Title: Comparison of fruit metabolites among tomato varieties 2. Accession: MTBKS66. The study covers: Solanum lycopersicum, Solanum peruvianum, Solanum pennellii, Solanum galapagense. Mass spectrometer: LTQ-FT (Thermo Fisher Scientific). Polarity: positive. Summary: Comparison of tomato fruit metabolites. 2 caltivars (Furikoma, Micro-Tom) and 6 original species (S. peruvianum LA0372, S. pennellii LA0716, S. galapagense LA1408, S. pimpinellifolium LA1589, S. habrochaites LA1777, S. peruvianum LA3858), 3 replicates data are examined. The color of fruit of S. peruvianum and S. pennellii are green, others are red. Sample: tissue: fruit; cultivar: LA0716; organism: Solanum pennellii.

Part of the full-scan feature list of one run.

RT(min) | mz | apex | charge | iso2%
8.81 | 198.185 | 1.6e4 | - | -
8.87 | 380.033 | 7.7e4 | - | -
8.87 | 210.061 | 6.4e4 | - | -
8.90 | 207.159 | 1.6e4 | - | -
8.93 | 906.427 | 2.7e4 | 1 | -
8.93 | 339.155 | 1.5e4 | - | -
8.93 | 218.066 | 1.2e4 | - | -
8.96 | 308.091 | 1.5e4 | - | -
8.96 | 168.065 | 1.1e4 | - | -
8.98 | 249.206 | 4.6e4 | 1 | -
8.98 | 376.042 | 1.8e4 | - | -
9.01 | 210.061 | 5.9e4 | - | -
9.01 | 409.019 | 4.5e4 | 1 | -
9.04 | 423.017 | 6.5e4 | - | -
9.04 | 378.038 | 2.0e4 | - | -
9.04 | 245.077 | 1.3e4 | - | -
9.04 | 207.159 | 1.3e4 | - | -
9.07 | 235.180 | 1.6e5 | - | -
9.07 | 234.061 | 9.0e4 | - | -
9.07 | 385.061 | 2.7e4 | - | -
9.07 | 906.928 | 2.5e4 | - | -
9.07 | 206.066 | 2.2e4 | - | -
9.07 | 381.035 | 1.4e4 | - | -
9.10 | 379.038 | 4.3e4 | - | -
9.10 | 195.088 | 1.7e4 | - | -
9.10 | 1002.440 | 1.2e4 | - | -
9.13 | 377.041 | 4.2e4 | - | -
9.13 | 438.980 | 2.8e4 | - | -
9.19 | 162.076 | 3.1e4 | - | -
9.22 | 266.232 | 1.7e4 | - | -
9.22 | 404.034 | 1.6e4 | - | -
9.25 | 235.181 | 1.4e5 | - | -
9.28 | 249.206 | 4.5e4 | - | -
9.28 | 294.264 | 2.3e4 | - | -
9.36 | 294.264 | 2.4e4 | - | -
9.36 | 195.088 | 1.6e4 | - | -
9.39 | 235.180 | 1.5e5 | - | -
9.39 | 380.032 | 8.2e4 | - | -
9.39 | 234.061 | 4.6e4 | - | -
9.42 | 162.076 | 3.1e4 | - | -
9.42 | 193.034 | 2.2e4 | - | -
9.42 | 198.185 | 1.5e4 | - | -
9.44 | 235.181 | 1.5e5 | - | -
9.47 | 381.035 | 1.4e4 | - | -
9.50 | 294.264 | 2.5e4 | - | -
9.50 | 193.034 | 2.5e4 | - | -
9.56 | 610.273 | 2.0e4 | - | -
9.56 | 324.207 | 1.6e4 | - | -
9.59 | 195.088 | 1.7e4 | - | -
9.61 | 235.180 | 1.6e5 | - | -
9.61 | 234.061 | 5.7e4 | - | -
9.67 | 207.159 | 1.2e4 | - | -
9.73 | 235.180 | 1.6e5 | - | -
9.73 | 294.264 | 2.2e4 | - | -
9.73 | 198.185 | 1.5e4 | - | -
9.76 | 423.017 | 2.2e4 | - | -
9.76 | 252.217 | 1.2e4 | - | -
9.79 | 376.042 | 1.8e4 | - | -
9.84 | 236.184 | 2.5e4 | - | -
9.84 | 811.917 | 1.7e4 | - | -
9.87 | 810.413 | 1.6e5 | 2 | -
9.87 | 193.034 | 2.3e4 | - | -
9.87 | 382.029 | 1.1e4 | - | -
9.87 | 204.087 | 1.1e4 | - | -
9.90 | 244.093 | 1.1e5 | - | -
9.90 | 818.411 | 1.1e4 | 2 | -
9.96 | 235.180 | 1.7e5 | - | -
9.96 | 294.264 | 2.5e4 | - | -
9.99 | 339.092 | 5.9e4 | - | -
9.99 | 245.077 | 1.7e4 | - | -
9.99 | 168.065 | 1.3e4 | - | -
10.02 | 234.061 | 6.7e4 | - | -
10.02 | 376.042 | 1.5e4 | - | -
10.05 | 230.990 | 6.6e4 | - | -
10.08 | 210.061 | 9.8e4 | - | -
10.08 | 193.034 | 8.4e4 | - | -
10.08 | 402.087 | 5.0e4 | - | -
10.08 | 162.076 | 3.2e4 | - | -
10.08 | 404.034 | 2.7e4 | - | -
10.08 | 238.092 | 2.3e4 | - | -
10.08 | 601.046 | 2.1e4 | - | -
10.08 | 631.007 | 1.7e4 | - | -
10.08 | 322.077 | 1.2e4 | - | -
10.11 | 500.048 | 2.6e4 | 2 | -
10.11 | 596.061 | 2.5e4 | 2 | -
10.14 | 1257.692 | 1.1e4 | - | -
10.17 | 253.092 | 1.7e4 | - | -
10.17 | 1153.130 | 1.2e4 | - | -
10.20 | 385.061 | 1.7e5 | 1 | -
10.20 | 769.114 | 9.3e4 | 1 | -
10.20 | 1153.166 | 8.4e4 | 2 | -
10.20 | 1249.178 | 6.0e4 | 2 | -
10.20 | 577.087 | 5.2e4 | 1 | -
10.20 | 1345.190 | 2.6e4 | 1 | -
10.20 | 1345.694 | 2.0e4 | - | -
10.20 | 1441.204 | 1.1e4 | 2 | -
10.23 | 230.990 | 8.0e4 | - | -
10.27 | 402.087 | 4.6e4 | 1 | -
10.27 | 249.206 | 3.9e4 | - | -
10.30 | 210.061 | 7.6e4 | 1 | -
